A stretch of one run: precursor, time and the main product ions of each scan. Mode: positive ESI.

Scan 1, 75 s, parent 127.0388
n	peak_mz	int (%)
1	82.065	4
2	84.958	25
3	85.048	5
4	97.005	4
5	102.972	4
6	112.962	5
7	127.037	100

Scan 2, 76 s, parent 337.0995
n	peak_mz	int (%)
1	95.086	26
2	192.103	100
3	229.092	28
4	232.052	19
5	268.918	24
6	276.980	23
7	279.122	23
8	312.053	18
9	313.219	24
10	328.172	24

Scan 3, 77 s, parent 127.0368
n	peak_mz	int (%)
1	84.043	10
2	84.962	14
3	102.975	7
4	127.037	100

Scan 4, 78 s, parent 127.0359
n	peak_mz	int (%)
1	81.033	6
2	84.043	10
3	84.959	27
4	102.969	6
5	120.979	12
6	127.038	100

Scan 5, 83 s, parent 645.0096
n	peak_mz	int (%)
1	154.077	27
2	404.956	22
3	434.833	22
4	454.458	31
5	549.591	29
6	572.278	26
7	580.515	34
8	589.165	28
9	642.292	27
10	645.014	100

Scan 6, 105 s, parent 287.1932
n	peak_mz	int (%)
1	99.025	8
2	126.091	6
3	142.122	100
4	143.122	12
5	177.005	8
6	214.958	6
7	234.065	7
8	237.079	7
9	271.915	7
10	281.939	11

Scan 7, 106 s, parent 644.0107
n	peak_mz	int (%)
1	213.123	9
2	353.026	8
3	362.965	8
4	382.862	7
5	413.922	8
6	427.344	8
7	532.169	8
8	539.989	9
9	602.017	9
10	644.009	100

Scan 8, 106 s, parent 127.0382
n	peak_mz	int (%)
1	82.064	7
2	84.960	27
3	109.019	5
4	110.009	5
5	111.986	7
6	127.038	100

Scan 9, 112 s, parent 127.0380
n	peak_mz	int (%)
1	84.959	40
2	102.972	15
3	104.067	9
4	116.001	5
5	127.037	100

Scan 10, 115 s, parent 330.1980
n	peak_mz	int (%)
1	86.096	69
2	126.054	27
3	149.056	50
4	156.075	100
5	176.077	19
6	183.147	43
7	187.113	19
8	211.145	96
9	274.152	57
10	330.196	53

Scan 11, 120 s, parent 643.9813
n	peak_mz	int (%)
1	285.034	75
2	295.007	68
3	413.973	84
4	456.343	73
5	456.655	73
6	512.832	73
7	582.015	73
8	626.255	77
9	641.500	73
10	641.691	100

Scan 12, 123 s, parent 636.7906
n	peak_mz	int (%)
1	126.053	8
2	138.036	9
3	138.052	14
4	144.068	8
5	168.065	8
6	186.076	10
7	204.086	100
8	205.089	14
9	249.896	9
10	478.301	7

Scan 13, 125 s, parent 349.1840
n	peak_mz	int (%)
1	128.070	5
2	128.113	6
3	187.107	5
4	246.944	5
5	279.162	5
6	309.006	5
7	325.830	6
8	331.184	6
9	333.995	5
10	349.182	100

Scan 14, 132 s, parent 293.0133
n	peak_mz	int (%)
1	116.067	11
2	139.040	8
3	140.039	10
4	158.117	10
5	169.101	9
6	201.955	11
7	227.103	10
8	260.026	8
9	291.079	15
10	293.017	100

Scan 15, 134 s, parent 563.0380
n	peak_mz	int (%)
1	271.035	10
2	272.033	6
3	293.013	100
4	294.009	12
5	311.024	13
6	316.143	5
7	363.011	5
8	416.177	5
9	469.863	6
10	497.491	5

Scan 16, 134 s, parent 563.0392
n	peak_mz	int (%)
1	250.111	5
2	263.058	5
3	271.033	18
4	293.013	100
5	294.013	11
6	295.018	13
7	348.980	5
8	363.010	9
9	540.724	5
10	555.023	7

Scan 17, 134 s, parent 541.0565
n	peak_mz	int (%)
1	149.005	5
2	156.012	36
3	271.031	100
4	272.033	9
5	273.024	23
6	328.083	5
7	402.040	6
8	430.447	8
9	454.165	5
10	487.978	5

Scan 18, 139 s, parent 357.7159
n	peak_mz	int (%)
1	84.047	19
2	126.056	12
3	142.122	100
4	143.126	20
5	156.078	12
6	195.108	12
7	219.147	11
8	267.170	24
9	294.049	11
10	352.195	17

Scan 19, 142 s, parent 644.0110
n	peak_mz	int (%)
1	170.073	7
2	236.896	8
3	267.987	7
4	276.087	6
5	505.200	7
6	505.735	7
7	523.992	8
8	622.025	13
9	640.362	7
10	644.013	100

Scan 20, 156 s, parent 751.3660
n	peak_mz	int (%)
1	126.053	18
2	138.055	74
3	144.068	19
4	168.065	41
5	186.073	20
6	187.144	17
7	204.085	48
8	366.140	100
9	367.145	16
10	545.297	45

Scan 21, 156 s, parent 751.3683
n	peak_mz	int (%)
1	138.054	56
2	168.066	41
3	186.073	21
4	204.086	42
5	366.138	100
6	367.138	18
7	545.295	33
8	546.303	16
9	589.310	12
10	670.340	17

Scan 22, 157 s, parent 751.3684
n	peak_mz	int (%)
1	126.054	27
2	138.054	52
3	144.064	15
4	168.066	37
5	186.074	16
6	204.086	64
7	366.140	100
8	367.140	20
9	545.291	20
10	751.364	18

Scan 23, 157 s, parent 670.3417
n	peak_mz	int (%)
1	126.056	16
2	138.055	19
3	144.067	16
4	168.065	15
5	181.100	13
6	186.075	17
7	204.086	100
8	205.089	11
9	545.290	15
10	622.034	12

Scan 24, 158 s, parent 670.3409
n	peak_mz	int (%)
1	126.054	22
2	138.054	27
3	144.066	8
4	168.064	12
5	186.077	21
6	204.086	100
7	205.090	11
8	234.108	6
9	545.245	6
10	545.292	16

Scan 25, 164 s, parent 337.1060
n	peak_mz	int (%)
1	171.116	3
2	173.125	3
3	175.907	2
4	219.969	2
5	226.148	3
6	282.110	2
7	287.122	3
8	320.760	3
9	331.200	3
10	337.104	100

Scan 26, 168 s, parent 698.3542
n	peak_mz	int (%)
1	133.060	9
2	138.056	24
3	142.124	20
4	144.064	10
5	163.038	10
6	204.085	100
7	294.179	16
8	404.874	9
9	428.471	10
10	540.482	9

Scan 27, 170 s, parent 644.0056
n	peak_mz	int (%)
1	147.077	100
2	227.102	63
3	245.034	54
4	337.098	68
5	403.282	57
6	413.651	55
7	429.513	57
8	494.779	55
9	552.212	55
10	641.024	86

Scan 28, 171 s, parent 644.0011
n	peak_mz	int (%)
1	177.102	100
2	215.146	46
3	261.000	51
4	267.122	46
5	326.108	46
6	348.010	50
7	415.864	50
8	432.751	50
9	513.483	46
10	641.233	59

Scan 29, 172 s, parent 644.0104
n	peak_mz	int (%)
1	86.066	9
2	97.026	8
3	236.136	8
4	268.866	15
5	321.081	9
6	347.092	10
7	434.270	9
8	487.107	12
9	542.495	11
10	644.012	100

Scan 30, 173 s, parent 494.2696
n	peak_mz	int (%)
1	128.107	36
2	147.042	70
3	156.073	17
4	204.100	39
5	245.127	11
6	275.170	20
7	301.112	14
8	348.228	58
9	349.231	16
10	494.269	100

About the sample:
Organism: Homo sapiens
Mass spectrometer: impact
Clinical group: healthy
Time: day 6
Material: feces
Method: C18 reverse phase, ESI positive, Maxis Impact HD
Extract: ethanol-water (9:1)
Study: Malawi Legume Study
